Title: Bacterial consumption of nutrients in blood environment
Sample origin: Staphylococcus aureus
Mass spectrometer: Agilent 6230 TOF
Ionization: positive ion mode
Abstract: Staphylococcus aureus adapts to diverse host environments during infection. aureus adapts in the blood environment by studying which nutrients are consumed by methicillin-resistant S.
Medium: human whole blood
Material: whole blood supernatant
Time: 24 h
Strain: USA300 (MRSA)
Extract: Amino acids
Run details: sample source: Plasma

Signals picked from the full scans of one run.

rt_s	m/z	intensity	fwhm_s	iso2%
103	322.183	2.7e4	10	-
103	477.197	1.9e4	22	-
103	458.382	1.4e4	19	-
103	356.263	1.3e4	4	-
103	374.301	1.3e4	4	-
103	194.069	1.1e4	16	-
103	422.230	8.4e3	4	-
103	540.326	7.9e3	7	-
103	601.330	7.0e3	4	-
103	426.215	7.0e3	4	-
103	540.438	6.5e3	7	-
103	737.541	6.3e3	12	-
104	360.288	3.4e4	6	-
104	304.225	3.0e4	7	-
104	212.064	1.4e4	5	-
104	1087.007	1.0e4	7	-
104	475.172	1.0e4	6	-
104	584.273	9.8e3	9	-
104	378.326	7.4e3	10	-
105	337.068	2.4e4	5	-
105	377.328	2.1e4	14	-
105	227.173	2.1e4	8	-
105	156.117	1.4e4	5	-
105	399.249	1.3e4	24	-
105	268.128	9.9e3	5	-
105	547.146	7.9e3	17	-
105	454.126	7.7e3	4	-
105	364.992	7.5e3	6	-
105	466.350	6.9e3	8	-
105	604.214	6.7e3	12	-
106	242.151	2.1e4	13	-
106	538.335	1.8e4	12	-
106	453.203	1.7e4	6	-
106	434.254	9.1e3	12	-
106	369.241	9.0e3	20	-
106	580.319	8.3e3	32	-
107	226.172	8.2e3	8	-
107	486.254	6.9e3	24	-
108	408.177	2.6e4	21	-
108	174.055	1.6e4	10	-
